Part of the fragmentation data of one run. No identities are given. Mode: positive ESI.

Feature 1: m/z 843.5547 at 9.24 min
87.0424,16 117.0905,5 258.1620,5 820.5543,8 821.0490,6 839.6085,4 841.0807,36 841.2381,5 841.5814,47 843.5568,100

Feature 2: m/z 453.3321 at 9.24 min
121.1038,7 133.9710,4 168.1346,6 187.0352,75 188.0372,21 416.3214,5 435.3660,5 451.1871,6 451.3134,5 453.3376,100

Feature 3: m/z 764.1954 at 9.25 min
101.0688,18 117.0908,12 157.1224,15 175.1305,8 337.1059,10 621.4180,9 737.4980,9 762.1986,10 762.5280,34 764.1915,100

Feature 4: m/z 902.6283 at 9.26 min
117.0887,9 175.1321,9 505.3331,7 874.6036,5 899.6335,10 899.6685,11 900.1476,21 900.5783,6 900.6492,24 902.6224,100

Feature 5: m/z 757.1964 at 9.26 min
87.0410,40 99.0795,65 117.0891,100 157.1216,68 175.1314,55 233.1756,60 380.2442,41 409.2648,38 438.2861,52 563.3729,50

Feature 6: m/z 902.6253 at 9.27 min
101.0690,4 117.0896,5 447.2927,4 622.4177,3 898.6767,4 899.6686,11 900.1492,18 900.2986,4 900.6479,28 902.6234,100

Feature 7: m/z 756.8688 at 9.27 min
87.0421,72 99.0791,72 117.0896,100 157.1207,74 175.1292,45 233.1748,41 247.8295,35 409.2687,42 438.2889,35 467.3075,43

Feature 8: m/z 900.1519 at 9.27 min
117.0886,40 175.1339,32 389.2467,26 505.3337,25 587.5509,20 737.5035,20 897.6597,34 898.1528,25 898.5812,19 900.1483,100

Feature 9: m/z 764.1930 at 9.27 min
87.0427,13 101.0710,18 117.0920,13 235.1625,12 563.3734,11 737.5029,12 761.0324,11 761.5493,12 762.5139,54 764.1910,100

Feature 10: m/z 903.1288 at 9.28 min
117.0906,5 175.1307,3 505.3323,4 563.3729,3 899.6411,4 900.1453,19 900.6531,16 901.1462,10 901.6184,15 903.1249,100

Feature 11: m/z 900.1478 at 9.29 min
117.0895,18 175.1337,30 233.1724,14 389.2496,16 447.2955,16 505.3352,17 679.4625,26 897.6728,20 898.1611,23 900.1461,100

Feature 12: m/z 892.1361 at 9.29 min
117.0902,100 175.1328,64 186.1234,35 233.1725,39 302.2113,36 389.2536,33 505.3304,37 621.4263,38 737.5008,38 889.6557,67

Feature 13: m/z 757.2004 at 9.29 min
87.0428,58 99.0795,65 117.0893,100 157.1206,60 175.1312,98 233.1744,58 305.8700,52 447.2888,56 467.3163,68 737.5051,52

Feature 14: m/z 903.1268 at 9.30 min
117.0900,4 621.4177,3 737.4996,2 899.1456,3 899.6404,4 900.1480,21 900.6501,26 901.1519,14 901.6176,17 903.1262,100

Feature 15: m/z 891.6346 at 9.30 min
117.0903,100 175.1317,79 215.1446,47 244.1659,54 273.1879,48 331.2246,44 389.2578,42 505.3343,41 679.4558,54 795.5414,48

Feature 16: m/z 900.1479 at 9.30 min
117.0892,21 175.1340,12 447.2961,15 505.3297,13 563.3864,10 679.4584,13 737.4990,11 897.6600,18 898.1689,13 900.1465,100

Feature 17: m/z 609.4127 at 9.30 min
99.0807,4 117.0888,7 157.1061,4 175.1343,7 233.1746,5 267.1830,5 273.1839,5 545.3672,4 563.3815,5 609.4152,100

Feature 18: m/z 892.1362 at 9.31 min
115.0737,31 117.0898,100 157.1229,36 175.1313,74 186.1240,36 215.1437,46 233.1732,54 244.1663,46 273.1873,52 302.2084,50

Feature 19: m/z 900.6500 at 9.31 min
117.0894,32 389.2514,20 505.3335,29 563.3785,20 621.4210,18 679.4570,30 737.4940,27 795.5457,23 853.5910,24 900.6467,100

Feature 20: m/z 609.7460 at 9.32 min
81.0331,4 117.0900,10 175.1302,8 247.8339,5 267.1835,6 305.8697,6 389.2516,5 447.2980,6 505.3347,5 609.7491,100

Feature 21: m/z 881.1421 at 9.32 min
87.0421,29 99.0783,28 101.0934,19 108.0845,28 117.0890,84 157.1199,32 175.1317,100 227.1980,19 233.1729,62 291.2179,33

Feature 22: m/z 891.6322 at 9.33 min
117.0896,100 175.1319,80 186.1236,41 215.1447,47 233.1732,51 244.1653,56 273.1878,76 302.2076,44 563.3729,51 889.6594,43

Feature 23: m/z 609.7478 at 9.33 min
81.0294,4 117.0897,4 186.1247,6 215.1439,6 247.8269,7 267.1763,6 302.2070,4 447.2928,4 505.3425,5 609.7473,100

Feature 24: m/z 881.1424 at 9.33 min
87.0417,31 101.0947,24 108.0849,38 115.0745,35 117.0890,97 175.1317,100 204.1552,22 233.1724,47 262.1977,32 291.2173,31

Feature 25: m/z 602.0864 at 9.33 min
81.0291,100 99.0796,58 117.0908,97 157.1204,63 175.1320,75 186.1226,88 215.1452,68 233.1725,55 247.8302,94 319.1864,74

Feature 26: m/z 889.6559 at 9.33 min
117.0899,100 157.1215,46 175.1321,96 233.1745,53 244.1652,62 273.1867,53 447.2928,51 621.4180,51 887.5996,73 888.1033,46

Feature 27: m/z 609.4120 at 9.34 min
81.0298,7 99.0792,4 117.0891,8 186.1225,6 215.1437,6 247.8309,6 305.8765,4 447.2944,6 505.3330,4 609.4128,100

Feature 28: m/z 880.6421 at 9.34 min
99.0793,27 101.0948,29 108.0845,27 115.0749,33 117.0896,100 157.1233,34 175.1331,69 233.1733,65 262.1956,45 291.2154,34

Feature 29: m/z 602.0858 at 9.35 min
81.0301,59 117.0893,92 175.1333,80 186.1215,54 247.8303,100 267.1760,57 389.2503,81 438.2895,90 447.2935,62 505.3330,59

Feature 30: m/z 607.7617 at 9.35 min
81.0293,52 117.0903,75 186.1238,72 244.1655,60 247.8321,100 267.1748,59 380.2473,48 389.2530,46 409.2654,66 563.3676,38

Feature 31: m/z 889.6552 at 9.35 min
117.0900,100 175.1311,79 186.1242,55 215.1456,59 233.1739,59 273.1874,54 302.2074,58 621.4158,50 887.6022,77 888.1060,56

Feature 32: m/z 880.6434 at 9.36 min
87.0425,27 99.0792,26 101.0947,33 115.0747,31 117.0898,73 157.1209,24 175.1326,100 233.1752,78 262.1951,44 291.2164,44

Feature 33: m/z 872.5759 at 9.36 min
87.0430,13 117.0902,6 710.6708,5 711.6713,5 849.5714,7 850.0788,7 850.5861,5 870.0989,30 870.6030,28 872.5799,100

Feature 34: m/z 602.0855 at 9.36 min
81.0293,61 117.0891,87 175.1323,73 186.1250,55 233.1736,52 247.8322,52 389.2505,73 409.2662,69 438.2885,65 447.2912,100

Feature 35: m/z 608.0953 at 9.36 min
99.0776,73 117.0914,75 175.1343,78 215.1436,67 233.1731,61 244.1633,78 302.2061,57 438.2875,71 505.3353,100 563.3707,54

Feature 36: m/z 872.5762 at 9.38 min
87.0427,19 117.0903,6 692.6526,5 710.6635,4 711.6739,4 849.5712,7 850.0748,8 870.1011,26 870.6025,38 872.5784,100

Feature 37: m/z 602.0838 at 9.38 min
81.0295,60 117.0885,82 175.1327,53 215.1408,58 244.1646,53 247.8306,100 389.2495,58 438.2910,52 447.2929,68 467.3105,51

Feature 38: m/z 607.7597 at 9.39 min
99.0798,49 175.1322,49 215.1442,46 233.1729,46 244.1638,56 247.8315,72 267.1751,61 409.2691,56 447.2913,100 563.3797,51

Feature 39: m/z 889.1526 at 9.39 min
99.0788,52 101.0946,46 117.0896,80 175.1314,64 244.1662,57 273.1851,72 447.2922,52 563.3751,55 679.4586,49 887.5994,100

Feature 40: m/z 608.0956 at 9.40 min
117.0899,83 175.1317,77 186.1245,100 244.1638,88 247.8289,86 267.1793,83 331.2278,76 389.2549,64 447.2920,88 563.3725,67

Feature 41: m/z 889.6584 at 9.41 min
99.0796,60 117.0891,100 175.1323,78 244.1644,59 302.2079,74 563.3763,58 621.4157,65 679.4604,69 887.6008,94 888.1040,89

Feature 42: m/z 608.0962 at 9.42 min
157.1017,67 186.1241,89 215.1440,67 247.8286,64 267.1783,100 389.2539,93 409.2640,93 447.2930,68 496.3327,91 505.3353,72

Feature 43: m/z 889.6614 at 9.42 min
117.0894,100 175.1324,79 215.1441,63 273.1880,73 302.2060,83 505.3347,62 563.3781,59 621.4181,61 887.6008,80 888.1038,93

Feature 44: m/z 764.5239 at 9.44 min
101.0700,12 117.0899,7 175.1307,8 233.1731,7 447.2888,7 505.3350,7 737.5021,8 762.5356,20 762.8752,25 764.5280,100

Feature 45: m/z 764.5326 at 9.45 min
99.0794,6 101.0691,8 117.0892,8 325.2162,6 409.2666,6 438.2848,8 467.3033,6 762.5384,13 762.8752,20 764.5294,100

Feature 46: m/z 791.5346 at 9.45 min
87.0425,13 99.0790,16 117.0901,9 157.1227,16 227.1974,14 769.0367,8 788.5559,12 789.0545,22 789.5550,36 791.5350,100

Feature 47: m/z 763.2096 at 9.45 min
99.0789,81 101.0712,78 117.0902,81 389.2509,81 447.2936,88 496.3379,84 525.3519,100 554.3702,78 759.5873,83 763.2018,98

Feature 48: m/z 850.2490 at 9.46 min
223.0635,68 299.0621,80 355.0688,100 356.0712,41 359.0258,57 371.1004,100 372.0996,32 373.0990,39 445.1161,36 846.6282,40

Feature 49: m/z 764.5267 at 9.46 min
99.0800,6 101.0688,14 117.0895,7 438.2883,7 447.2968,6 467.3145,8 496.3297,6 762.5376,11 762.8714,22 764.5278,100

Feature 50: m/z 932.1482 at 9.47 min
87.0425,6 117.0920,6 505.3339,5 737.5043,6 928.6656,6 929.1669,24 929.6665,23 930.1641,11 930.6308,25 932.1489,100

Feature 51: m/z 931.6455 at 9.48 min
101.0699,4 273.1883,4 447.2940,4 563.3691,3 679.4499,4 795.5435,4 928.6638,7 929.1666,24 929.6672,13 931.6466,100

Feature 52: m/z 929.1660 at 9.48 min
117.0899,30 175.1302,15 563.3754,19 621.4278,15 622.4226,14 795.5452,23 853.5759,17 911.6380,16 927.1898,17 929.1692,100

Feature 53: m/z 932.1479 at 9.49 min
117.0905,4 447.2904,4 621.4202,4 928.1606,4 928.6688,4 929.1672,23 929.6708,24 930.1679,16 930.6378,27 932.1474,100

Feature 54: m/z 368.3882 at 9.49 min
88.0739,3 114.0908,1 144.1372,1 161.1303,1 197.0273,1 276.9260,1 326.2522,1 365.1398,1 366.1379,32 368.3883,100

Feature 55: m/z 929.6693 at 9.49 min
117.0874,19 389.2505,21 447.2906,16 622.4259,14 737.5005,27 738.5045,15 853.5883,14 926.7061,17 928.1614,23 929.6636,100

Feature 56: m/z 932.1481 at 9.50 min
117.0899,4 505.3339,3 563.3752,3 621.4235,3 928.6692,4 929.1685,23 929.6729,23 930.1725,11 930.6412,23 932.1484,100

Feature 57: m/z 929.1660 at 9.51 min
117.0908,15 505.3360,14 563.3779,16 621.4192,22 679.4610,26 737.4985,22 795.5435,28 853.5898,15 911.6315,14 929.1703,100

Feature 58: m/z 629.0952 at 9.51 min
101.0932,6 117.0917,7 175.1334,9 186.1239,6 247.8293,5 447.2898,8 505.3339,7 563.3758,6 622.4143,6 629.0947,100

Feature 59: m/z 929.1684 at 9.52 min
117.0895,14 175.1323,13 505.3351,12 621.4182,12 679.4578,12 737.5083,12 795.5502,15 926.6810,11 927.1896,15 929.1673,100

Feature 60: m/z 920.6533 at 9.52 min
101.0957,38 117.0898,88 175.1328,79 273.1845,44 389.2497,36 679.4626,45 737.5016,38 916.6252,73 917.1248,100 917.6281,52

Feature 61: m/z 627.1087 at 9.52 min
186.1218,28 215.1481,27 247.8281,28 267.1763,31 447.2926,26 467.3095,27 505.3351,37 563.3765,32 621.4195,38 625.5029,100

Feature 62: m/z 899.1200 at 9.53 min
87.0428,46 117.0904,17 203.1256,15 591.3748,11 878.5978,18 879.0883,28 879.5972,20 896.6476,25 897.1516,21 899.1176,100

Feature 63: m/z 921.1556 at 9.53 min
117.0896,100 175.1322,93 186.1224,55 233.1737,55 244.1663,70 273.1870,63 302.2079,72 679.4611,61 917.1227,91 917.6290,91

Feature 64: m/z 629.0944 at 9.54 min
117.0902,4 175.1351,3 186.1231,5 215.1436,4 247.8280,4 267.1762,4 621.4191,3 625.5052,5 626.5005,3 629.0945,100

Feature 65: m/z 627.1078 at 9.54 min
81.0300,40 99.0787,42 117.0889,56 215.1446,47 244.1649,60 267.1762,58 389.2547,40 505.3318,51 563.3795,46 625.4993,100

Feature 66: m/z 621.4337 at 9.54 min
117.0900,74 175.1308,87 244.1629,55 247.8339,54 248.1643,69 273.1867,51 447.2893,70 619.0778,83 619.3710,100 619.4378,57

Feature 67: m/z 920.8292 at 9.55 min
117.1119,100 175.1650,83 215.1848,44 233.2183,56 244.2118,60 273.2375,50 302.2650,46 916.7963,90 917.2993,89 917.7969,72

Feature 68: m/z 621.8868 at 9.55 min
117.1116,62 175.1650,54 186.1599,52 247.8755,79 389.3223,52 438.3744,56 447.3773,95 505.4323,84 619.4927,100 619.5404,59

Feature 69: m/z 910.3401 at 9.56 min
87.0594,80 99.0972,42 101.1134,36 115.0947,44 117.1123,100 157.1505,29 175.1641,90 233.2169,67 262.2433,35 291.2705,38

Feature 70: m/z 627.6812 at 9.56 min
117.1337,49 186.1948,80 244.2615,38 247.9258,39 267.2756,42 305.9896,44 409.4193,42 447.4607,71 621.6570,46 625.7404,100

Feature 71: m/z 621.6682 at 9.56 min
81.0609,66 117.1329,100 186.1936,63 233.2603,61 244.2576,71 247.9269,84 389.3987,88 409.4244,93 447.4615,71 619.6065,85

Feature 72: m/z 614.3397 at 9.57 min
81.0608,43 108.1256,80 115.1178,53 117.1341,100 137.1592,51 166.1900,40 175.1991,57 195.8795,48 233.2599,64 505.5250,58

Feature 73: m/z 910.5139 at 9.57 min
87.0753,60 101.1341,45 108.1271,31 117.1341,100 157.1807,41 175.1980,75 204.2347,46 233.2631,85 262.2936,39 291.3277,38

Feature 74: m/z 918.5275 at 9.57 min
117.1343,72 175.1981,63 233.2620,54 273.2909,51 302.3225,43 447.4640,51 505.5275,49 621.6579,54 679.7161,60 916.9705,100

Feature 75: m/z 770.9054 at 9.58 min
87.0751,12 117.1352,13 175.2002,9 572.7587,41 573.7612,10 590.7729,81 591.7773,44 752.8905,100 753.8995,36 754.9030,15

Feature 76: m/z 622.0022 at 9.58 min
117.1344,98 267.2821,68 273.2924,82 389.3969,87 409.4267,88 447.4653,100 467.4892,75 496.5153,70 563.5927,73 619.6088,92

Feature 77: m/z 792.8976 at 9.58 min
137.1610,2 157.1815,2 175.2000,2 233.2660,2 747.7607,2 789.3648,2 789.8539,2 789.9027,2 790.3501,2 792.8986,100

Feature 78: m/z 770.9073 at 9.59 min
87.0756,8 117.1333,11 572.7549,21 573.7630,14 590.7753,70 591.7840,26 608.7934,9 752.8896,100 753.8903,56 754.8964,11

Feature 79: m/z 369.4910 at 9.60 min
95.1205,54 107.1252,41 123.1626,39 135.1677,54 147.1719,77 148.1738,41 161.1935,100 175.2131,93 187.2198,40 367.2846,83

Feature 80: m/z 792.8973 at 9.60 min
99.1193,3 117.1358,5 157.1823,3 233.2675,5 497.5653,3 747.7595,2 789.8518,4 790.3869,2 790.8896,2 792.8945,100

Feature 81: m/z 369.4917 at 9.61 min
81.0996,26 95.1208,24 109.1416,30 135.1663,53 147.1710,100 161.1940,76 163.2075,25 175.2097,33 215.2616,39 367.2821,48

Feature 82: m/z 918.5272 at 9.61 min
117.1345,100 175.1989,81 244.2580,65 273.2898,73 302.3224,56 447.4607,54 563.5914,57 621.6547,58 679.7186,68 737.7847,60

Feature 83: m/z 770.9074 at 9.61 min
87.0760,21 117.1340,38 560.7465,16 572.7586,45 574.7513,18 590.7771,74 591.7831,28 752.8923,100 753.8961,51 767.8775,15

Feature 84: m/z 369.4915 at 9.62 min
83.1166,52 95.1230,46 109.1425,72 121.1432,30 135.1674,49 147.1726,75 161.1917,92 175.2168,27 189.2302,32 367.2811,100

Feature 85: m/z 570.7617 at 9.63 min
151.1338,16 164.9844,30 459.4903,11 552.7473,39 553.7714,25 567.5327,11 567.6788,11 567.7831,11 568.6845,12 570.7647,100

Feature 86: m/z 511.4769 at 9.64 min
101.1078,6 142.9919,100 161.0092,10 175.2118,4 177.1637,4 283.2774,4 487.1437,4 508.7589,7 509.4530,12 511.4798,11

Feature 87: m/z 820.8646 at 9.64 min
157.1803,30 764.4861,9 797.8474,11 798.3752,18 816.8824,13 817.8568,15 817.9352,13 818.3895,33 818.8857,40 820.8647,100

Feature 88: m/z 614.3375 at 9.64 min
81.0595,43 87.0753,41 108.1254,86 115.1180,55 117.1336,100 175.1982,51 215.2255,40 233.2665,44 447.4602,38 611.6899,51

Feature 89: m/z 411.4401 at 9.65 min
83.0995,3 149.1578,2 161.1277,3 163.1418,2 163.1797,2 175.1406,2 191.2139,2 275.3307,2 276.3265,2 411.4397,100

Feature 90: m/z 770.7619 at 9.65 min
245.2704,8 250.3003,13 262.3024,100 263.3066,13 280.3130,20 572.6495,21 590.6620,42 591.6640,18 752.7493,54 753.7542,17

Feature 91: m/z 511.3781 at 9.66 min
101.0899,4 142.9652,100 144.9611,4 160.9794,3 210.1543,3 254.2937,12 282.3340,13 508.6835,6 509.3433,7 511.3752,14

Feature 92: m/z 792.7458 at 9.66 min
99.0980,1 117.1120,1 157.1488,2 261.2223,2 482.4058,4 625.5979,3 789.6938,2 789.7533,1 790.7167,2 792.7470,100

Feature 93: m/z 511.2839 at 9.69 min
142.9371,100 254.2475,43 255.2497,15 281.2960,9 282.2793,41 283.2822,9 299.3022,13 508.5794,7 509.5031,50 511.2848,17

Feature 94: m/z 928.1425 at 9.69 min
87.0424,73 505.3402,23 563.3783,25 621.4195,26 679.4605,24 737.4982,28 795.5515,25 907.6197,37 908.1132,36 928.1382,100

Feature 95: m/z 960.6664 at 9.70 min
99.0796,3 117.0916,4 563.3823,3 621.4239,3 737.4988,3 957.1924,3 957.6703,7 958.1847,15 958.6883,18 960.6685,100

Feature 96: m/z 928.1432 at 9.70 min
87.0417,44 99.0800,18 679.4590,18 737.4924,18 795.5502,21 907.6138,27 908.1168,19 908.6280,17 925.6628,18 928.1419,100

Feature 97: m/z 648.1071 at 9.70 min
81.0290,9 99.0802,10 115.0749,7 115.9640,12 117.0903,11 157.1230,8 337.1055,90 338.1115,10 646.4491,7 648.1080,100

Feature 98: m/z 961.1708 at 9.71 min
505.3365,3 563.3773,3 737.5062,2 957.1904,4 957.6769,6 958.1923,22 958.6937,23 959.2000,15 959.6602,26 961.1676,100

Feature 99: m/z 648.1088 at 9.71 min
81.0290,5 157.1009,5 213.9329,5 254.9586,8 267.1787,5 337.1031,50 338.1077,10 496.3252,4 563.3768,5 648.1065,100

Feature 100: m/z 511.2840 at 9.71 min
142.9377,100 160.9491,8 226.2165,4 254.2468,28 271.2758,7 282.2767,23 299.3016,5 508.5871,6 509.5017,34 511.2882,6

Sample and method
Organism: Homo sapiens
MS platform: maXis
Preparation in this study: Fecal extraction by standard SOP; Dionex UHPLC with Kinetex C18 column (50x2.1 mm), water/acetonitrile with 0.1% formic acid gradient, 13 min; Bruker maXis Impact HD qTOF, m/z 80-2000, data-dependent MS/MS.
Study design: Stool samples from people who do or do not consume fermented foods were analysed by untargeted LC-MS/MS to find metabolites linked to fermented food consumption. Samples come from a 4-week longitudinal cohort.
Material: feces
Title: Danone fermentation study
Keywords: fecal, fermentation, fermented foods
Accession: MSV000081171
